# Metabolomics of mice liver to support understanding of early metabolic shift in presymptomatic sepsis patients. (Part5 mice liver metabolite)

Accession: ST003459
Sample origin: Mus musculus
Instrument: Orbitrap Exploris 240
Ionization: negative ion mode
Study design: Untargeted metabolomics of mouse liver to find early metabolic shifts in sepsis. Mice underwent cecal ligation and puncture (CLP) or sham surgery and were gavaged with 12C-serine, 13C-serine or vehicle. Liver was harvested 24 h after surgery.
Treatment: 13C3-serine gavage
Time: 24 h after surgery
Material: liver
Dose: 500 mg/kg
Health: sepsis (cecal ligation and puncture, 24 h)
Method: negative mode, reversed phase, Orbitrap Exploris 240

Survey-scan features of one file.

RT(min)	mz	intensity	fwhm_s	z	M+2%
5.79	437.214	3.8e6	3	1	-
5.79	332.096	3.6e6	3	1	2
5.79	258.146	1.9e6	3	1	-
5.79	306.992	1.2e6	3	-	-
5.79	490.126	8.6e5	3	1	-
5.79	271.015	6.8e5	3	-	-
5.79	308.000	6.7e5	3	1	33
5.79	88.040	6.5e5	3	-	-
5.79	343.976	6.1e5	3	1	63
5.79	259.130	5.6e5	4	1	-
5.79	342.968	4.3e5	3	-	-
5.80	235.109	7.0e5	3	1	-
5.81	247.112	6.4e5	3	1	-
5.81	380.183	4.3e5	3	1	-
5.83	187.109	1.5e6	3	1	-
5.84	221.093	1.0e6	3	1	-
5.85	201.124	7.2e6	3	1	-
5.85	346.047	1.2e6	3	1	-
5.85	336.018	8.5e5	3	1	30
5.85	325.989	4.6e5	3	-	-
5.86	68.996	1.2e6	9	-	-
5.89	231.135	5.3e6	3	1	-
5.89	330.052	5.4e5	3	-	-
5.89	320.023	4.8e5	3	-	-
5.89	345.128	4.5e5	3	1	-
5.94	229.156	3.8e6	3	1	-
5.94	374.172	6.6e5	3	1	5
5.94	374.078	5.0e5	3	-	-
5.94	364.049	3.9e5	3	-	-
5.98	259.130	5.9e6	3	1	1
6.01	245.114	2.6e6	3	1	-
6.01	227.104	2.1e6	3	1	-
6.02	300.193	9.5e5	3	1	-
6.02	414.186	5.8e5	3	1	-
6.03	227.140	4.3e5	12	1	-
6.05	293.151	1.2e6	3	1	-
6.05	233.097	1.2e6	3	1	4
6.07	251.104	2.7e6	3	1	3
6.08	278.115	2.0e6	3	1	-
6.10	300.193	4.2e5	6	-	-
6.11	292.130	7.6e5	3	1	-
6.11	330.204	4.9e5	3	1	-
6.12	221.093	8.4e5	3	1	-
6.12	288.157	5.1e5	3	1	-
6.13	261.128	2.7e6	3	1	4
6.13	394.198	1.8e6	3	1	-
6.13	686.908	8.1e5	3	2	-
6.14	472.278	5.0e5	3	1	-
6.15	229.156	7.9e6	3	1	1
6.15	293.151	1.4e6	3	1	-
6.15	459.319	8.2e5	3	1	-
6.15	374.078	5.3e5	3	1	-
6.15	203.082	5.0e5	3	-	-
6.18	190.054	2.4e6	3	1	4
6.19	235.109	4.9e6	3	1	-
6.19	380.031	6.4e5	3	1	-
6.20	265.119	4.0e6	3	1	-
6.20	379.112	4.1e5	3	-	-
6.22	454.267	5.0e5	3	1	-
6.24	261.128	1.3e6	3	1	-
6.24	302.172	5.6e5	3	-	-
6.25	293.114	2.7e6	3	1	2
6.25	444.196	6.1e5	3	1	-
6.25	366.180	5.9e5	3	-	-
6.25	322.141	3.9e5	3	1	-
6.26	706.390	4.2e5	3	1	-
6.26	89.024	4.0e5	9	-	-
6.28	279.099	7.2e5	3	1	-
6.28	261.088	4.7e5	3	1	-
6.29	416.165	4.9e5	3	1	-
6.30	273.146	5.4e5	3	1	-
6.30	532.336	4.8e5	2	-	-
6.32	229.156	2.6e7	3	1	1
6.32	459.319	6.0e6	3	1	4
6.32	374.078	2.1e6	3	1	3
6.32	558.236	1.0e6	3	1	-
6.32	364.049	8.3e5	3	1	32
6.32	548.208	5.8e5	3	1	28
6.32	742.394	5.0e5	3	1	-
6.32	329.081	4.8e5	3	1	35
6.32	343.148	4.2e5	3	-	-
6.33	293.151	5.3e5	3	-	-
6.33	407.194	4.5e5	3	1	-
6.35	462.182	6.7e5	3	1	-
6.35	676.325	5.2e5	3	2	-
6.35	290.115	4.4e5	3	-	-
6.38	263.140	1.3e6	3	1	-
6.39	364.188	5.0e5	3	1	-
6.41	372.214	4.6e5	3	-	-
6.42	261.128	1.4e6	3	-	-
6.42	304.130	7.5e5	3	1	-
6.44	178.051	1.7e6	3	1	-
6.44	293.151	1.6e6	3	1	-
6.45	232.119	2.7e6	3	1	-
6.45	146.082	1.3e6	3	-	-
6.46	330.204	4.3e6	3	1	2
6.46	444.197	1.2e6	3	1	-
6.48	243.171	5.1e6	3	1	-
6.48	357.214	8.2e5	3	1	-
6.48	388.094	4.2e5	3	-	-
6.49	505.307	6.3e5	2	-	-
6.50	261.128	6.6e6	3	1	4
6.50	523.263	1.1e6	3	1	-
6.50	582.276	7.4e5	3	1	6
6.50	760.401	6.9e5	3	2	-
6.50	406.050	6.4e5	3	1	-
6.50	375.121	4.8e5	3	-	-
6.50	504.260	3.9e5	3	1	27
6.51	525.276	1.8e6	2	1	-
6.52	263.140	1.8e7	3	1	1
6.52	112.986	4.9e6	71	-	-
6.52	527.288	3.6e6	3	1	6
6.52	544.299	1.8e6	3	1	-
6.52	408.063	9.8e5	3	1	-
6.52	626.389	7.0e5	3	1	-
6.52	377.133	5.1e5	3	-	-
6.53	385.246	5.4e5	5	1	-
6.53	295.112	4.5e5	3	-	-
6.54	68.996	1.6e6	45	-	-
6.54	489.236	7.5e5	3	1	-
6.54	358.198	5.0e5	3	1	-
6.55	343.199	1.4e6	3	1	-
6.55	419.197	7.6e5	3	1	6
6.56	779.388	6.3e5	3	2	-
6.57	330.204	1.2e6	3	1	-
6.57	302.151	1.1e6	3	1	-
6.57	472.278	4.0e5	3	1	-
6.59	327.135	8.7e5	3	1	-
6.59	316.188	7.9e5	3	-	-
6.59	931.454	4.1e5	3	1	-
6.60	243.171	2.0e7	3	1	1
6.60	487.351	5.6e6	3	1	4
6.60	300.193	1.7e6	3	1	2
6.60	388.094	1.4e6	3	1	-
6.60	544.372	8.9e5	3	1	-
6.60	634.333	8.8e5	3	2	-
6.60	357.164	4.2e5	3	-	-
6.60	378.065	4.1e5	3	1	30
6.61	286.177	5.5e5	3	1	-
6.61	616.312	4.9e5	3	1	-
6.61	366.146	4.1e5	3	-	-
6.62	493.315	1.5e6	3	1	-
6.62	371.266	6.6e5	3	1	-
6.62	399.273	4.9e5	3	1	-
6.63	525.341	6.3e5	3	1	-
6.63	431.252	4.1e5	5	1	-
6.64	421.209	4.9e5	3	-	-
6.65	316.188	1.0e6	3	1	-
6.65	326.209	6.0e5	3	1	-
6.65	334.123	4.2e5	3	1	-
6.66	314.209	4.4e5	3	1	-
6.67	575.266	6.3e5	3	2	-
6.67	344.183	6.2e5	3	1	-
6.67	885.488	5.6e5	3	1	14
6.67	558.388	4.7e5	3	-	-
6.67	456.283	4.4e5	3	-	-
6.67	548.270	4.4e5	3	-	-
6.67	89.024	4.3e5	20	-	-
6.69	243.171	2.6e7	3	1	1
6.69	487.351	8.9e6	3	1	5
6.69	388.094	1.5e6	3	1	-
6.69	358.198	1.4e6	3	1	8
6.69	202.079	6.6e5	4	1	-
6.69	586.268	6.0e5	3	-	-
6.69	357.164	4.2e5	3	-	-
6.70	330.204	8.9e6	3	1	2
6.70	574.383	3.8e6	3	1	-
6.70	358.181	2.2e6	3	1	4
6.70	295.112	1.4e6	3	1	-
6.70	261.125	1.1e6	3	1	-
6.70	602.360	8.1e5	3	1	15
6.70	286.177	5.4e5	3	1	-
6.70	539.291	3.9e5	3	-	-
6.71	444.197	1.9e6	3	1	4
6.71	661.415	1.2e6	2	-	-
6.71	689.392	5.9e5	2	-	-
6.71	366.180	5.5e5	3	1	34
6.71	393.200	4.1e5	3	-	-
6.72	273.146	1.0e6	3	1	-
6.73	316.167	5.8e5	3	-	-
6.74	259.130	8.3e5	3	1	-
6.74	350.172	5.7e5	3	1	-
6.74	371.230	5.3e5	3	1	-
6.75	243.135	1.9e6	3	1	-
6.75	879.446	5.5e5	3	2	-
6.75	718.363	5.0e5	3	2	-
6.75	334.177	4.5e5	3	1	-
6.75	89.024	4.4e5	13	-	-
6.76	277.156	1.3e7	3	1	1
6.76	555.319	2.2e6	3	1	6
6.76	422.078	7.2e5	3	1	-
6.76	521.299	6.6e5	3	-	-
6.76	784.441	5.3e5	3	1	14
6.77	360.193	4.1e5	5	1	-
6.80	513.255	4.9e5	3	1	10
6.80	344.219	4.4e5	3	-	-
6.80	547.206	4.3e5	3	-	-
6.80	433.213	4.0e5	3	-	-
6.81	328.224	3.2e6	3	1	-
6.81	442.217	7.4e5	3	1	-
6.81	362.176	5.7e5	3	-	-
6.81	558.315	4.3e5	3	1	-
6.81	378.167	4.1e5	3	-	-
6.82	316.167	6.8e5	3	1	-
6.82	392.219	4.2e5	3	1	-
6.82	845.454	4.1e5	3	2	-
6.83	314.209	1.2e6	3	1	-
6.84	186.114	1.2e6	3	1	-
6.84	422.078	4.7e5	5	1	-
6.84	439.235	3.9e5	3	1	-
6.85	300.193	9.3e5	3	1	-
6.85	555.319	8.3e5	5	1	8
6.85	401.241	4.1e5	7	1	-
6.87	277.156	7.8e6	5	1	2
6.87	344.219	4.1e5	3	1	-
6.88	785.388	7.6e5	3	1	21
6.88	719.435	5.4e5	3	1	-
6.88	635.378	4.4e5	3	1	-
6.89	357.214	7.9e6	3	1	2
6.89	471.207	1.2e6	3	1	-
6.89	487.278	1.1e6	3	1	-
6.89	555.265	1.0e6	3	1	-
6.89	477.249	8.6e5	3	1	31
6.89	441.272	5.9e5	3	1	-
6.89	362.208	5.3e5	3	1	-
6.89	289.141	5.0e5	3	-	-
6.89	504.268	4.2e5	3	1	-
6.91	454.267	1.5e6	3	1	-
6.91	314.209	1.0e6	3	1	-
6.92	311.140	1.5e6	3	1	-
6.92	371.230	1.0e6	4	1	4
6.92	516.286	7.8e5	3	1	-
6.93	316.167	1.6e6	3	1	-
6.94	340.224	4.6e6	3	1	-
6.94	358.198	1.2e6	3	1	72
6.94	397.246	1.1e6	3	1	-
6.94	454.217	8.5e5	3	1	-
6.94	330.204	7.7e5	6	1	-
6.94	538.198	6.1e5	3	1	-
6.94	681.456	5.3e5	2	-	-
6.96	372.214	4.1e5	5	1	-
6.97	344.219	1.2e6	3	1	-
6.98	348.193	9.8e5	3	1	-
6.99	342.240	2.7e6	3	1	2
6.99	171.066	7.4e5	3	1	-
6.99	456.233	4.4e5	3	1	-
6.99	413.277	4.0e5	4	1	-
7.01	358.198	8.6e5	3	1	-
7.01	173.082	8.4e5	3	1	-
7.04	670.361	3.0e6	3	1	10
7.04	374.212	2.5e6	5	1	4
7.04	488.205	6.2e5	5	1	-
7.05	557.331	1.2e6	3	1	10
7.05	798.419	7.7e5	3	-	-
7.07	364.188	4.8e5	3	1	-
7.09	609.236	6.4e5	3	1	-
7.10	471.265	8.4e5	3	1	-
7.10	378.204	5.7e5	3	1	-
7.12	542.302	1.8e6	3	1	8
7.12	656.295	1.7e6	3	1	9
7.12	588.308	1.6e6	3	1	8
7.12	578.279	1.6e6	3	1	36
7.12	605.298	1.0e6	3	1	7
7.12	601.285	5.9e5	3	1	12
7.14	443.288	1.1e6	3	1	7
7.16	372.214	7.3e5	3	1	-
7.16	498.330	3.9e5	3	1	-
7.17	356.255	9.5e6	3	1	2
7.17	470.249	2.1e6	3	1	4
7.17	713.519	1.6e6	3	1	-
7.17	392.232	8.2e5	3	1	36
7.17	419.251	7.0e5	3	1	-
7.18	376.224	7.3e5	3	1	-
7.18	239.093	4.6e5	3	1	-
7.23	298.943	3.3e6	3	1	4
7.23	406.198	9.5e5	3	-	-
7.24	138.020	8.6e5	4	1	-
7.26	390.240	5.4e5	4	1	3
7.28	187.098	4.6e6	3	1	-
7.28	223.028	7.6e5	3	-	-
7.31	510.330	4.8e5	3	1	-
7.32	503.252	1.1e6	3	1	7
7.32	171.103	9.5e5	3	1	-
7.34	68.996	1.2e6	7	-	-
7.34	734.410	5.6e5	3	1	17
7.36	231.124	4.7e5	3	1	-
7.37	361.209	4.4e5	3	1	-
7.39	344.219	1.2e6	3	1	2
7.39	298.214	7.3e5	3	1	-
7.39	412.207	5.6e5	3	1	-
7.39	253.192	4.6e5	3	1	-
7.40	223.028	5.9e5	3	-	-
7.41	287.198	4.5e5	3	1	-
7.42	68.996	1.2e6	4	-	-
7.42	531.286	8.0e5	3	1	-
7.42	485.281	5.1e5	3	1	-
7.43	309.101	4.3e5	3	1	-
7.50	201.113	4.5e5	3	1	-
7.61	309.101	4.4e5	3	1	-
7.67	299.198	5.2e5	3	1	-
7.68	215.129	5.7e5	3	1	-
7.71	242.176	3.6e6	3	1	-
7.74	297.047	1.1e6	3	-	-
7.74	413.975	5.0e5	3	1	16
7.77	68.996	1.7e6	63	-	-
7.82	383.982	3.2e6	3	1	11
7.82	373.953	1.0e6	3	1	43
7.97	293.176	9.0e5	3	1	-
7.99	125.873	7.4e5	17	-	-
8.01	207.139	7.9e5	3	1	-
8.19	144.923	5.5e5	48	-	-
8.24	177.957	9.4e5	60	-	-
8.24	352.853	8.2e5	3	-	-
8.24	529.803	6.8e5	3	-	-
8.25	125.873	1.0e6	18	-	-
8.27	458.001	1.8e6	3	1	18
8.27	447.972	6.4e5	3	1	44
8.27	472.834	5.2e5	71	-	-
8.27	394.890	4.7e5	78	-	-
8.28	326.903	4.1e5	78	-	-
8.36	225.897	1.9e6	55	-	-
8.50	265.148	4.2e6	3	1	4
8.52	125.873	1.3e6	25	-	-
8.56	206.973	9.7e5	56	-	-
8.57	297.153	2.2e6	8	1	5
8.57	217.866	7.4e5	53	-	-
8.57	234.924	4.6e5	52	-	-
8.58	224.896	4.3e5	49	-	-
8.65	227.894	6.2e5	57	-	-
8.66	235.926	2.9e6	60	-	-
8.66	145.931	2.7e6	60	-	-
8.66	135.902	2.1e6	55	-	-
8.66	221.947	2.0e6	59	-	-
8.66	211.918	1.2e6	54	-	-
8.66	167.928	6.4e5	53	-	-
8.68	215.868	1.2e6	53	-	-
8.68	137.899	7.4e5	55	-	-
8.68	127.870	7.4e5	52	-	-
8.80	511.231	1.0e6	4	1	9
8.80	202.079	9.5e5	5	1	-
8.80	625.224	5.5e5	5	1	28
8.80	552.234	4.8e5	4	1	38
8.80	536.171	4.8e5	5	-	-
8.80	657.161	4.5e5	4	1	23
8.80	540.234	4.1e5	4	1	16
8.81	411.305	2.7e7	4	1	4
8.81	457.311	2.4e7	4	1	5
8.81	112.986	5.3e6	60	-	-
8.81	823.619	4.3e6	3	1	16
8.81	525.299	3.0e6	3	1	7
8.81	68.996	2.5e6	28	-	-
8.81	479.293	2.2e6	4	1	5
8.81	474.301	1.8e6	3	1	-
8.81	447.282	1.5e6	3	1	29
8.81	845.601	1.3e6	3	1	17
8.81	723.482	7.5e5	3	1	13
8.81	470.288	7.2e5	3	1	-
8.81	876.530	7.1e5	3	1	18
8.81	547.281	6.8e5	5	1	10
8.81	102.949	4.1e5	85	-	-
8.82	556.228	2.0e6	5	1	15
8.83	546.200	8.7e5	6	1	27
8.84	309.174	4.5e6	3	1	2
8.93	532.020	1.6e6	3	1	24
8.93	521.991	5.3e5	3	1	60
8.95	311.169	4.3e6	6	1	5
9.05	353.200	2.2e6	3	1	4
9.07	472.109	4.5e5	5	1	55
9.07	393.250	4.3e5	5	1	-
9.08	436.132	7.9e5	5	1	28
9.08	446.161	7.6e5	5	1	-
9.17	421.227	5.1e6	4	1	4
9.18	397.227	1.3e6	4	1	-
9.26	398.072	4.4e5	3	1	61
9.27	441.253	8.5e5	4	1	-
9.28	352.854	9.2e5	3	-	-
9.28	529.803	7.5e5	3	-	-
9.28	619.289	6.5e5	5	1	10
9.34	485.279	4.6e5	4	1	-
9.41	293.179	1.9e6	4	1	5
9.43	325.184	4.8e6	7	1	4
9.65	100.934	2.6e6	6	-	-
9.78	145.931	2.7e6	66	-	-
9.78	135.902	2.4e6	65	-	-
9.94	337.206	7.0e5	4	1	-
9.96	612.331	2.5e6	5	1	10
9.98	606.039	5.8e5	4	1	37
10.01	339.200	2.0e6	6	1	4
10.01	588.331	1.8e6	5	1	9
10.02	564.331	3.9e6	5	1	8
10.03	112.986	3.6e6	90	-	-
10.03	68.996	1.8e6	108	-	-
10.03	102.949	4.1e5	100	-	-
10.04	500.279	6.3e5	5	1	8
10.24	381.232	4.2e5	4	1	-
10.26	125.873	1.4e6	61	-	-
10.43	100.934	3.2e6	3	-	-
10.43	135.902	2.8e6	28	-	-
10.43	125.873	1.4e6	22	-	-
10.94	125.873	1.4e6	40	1	-
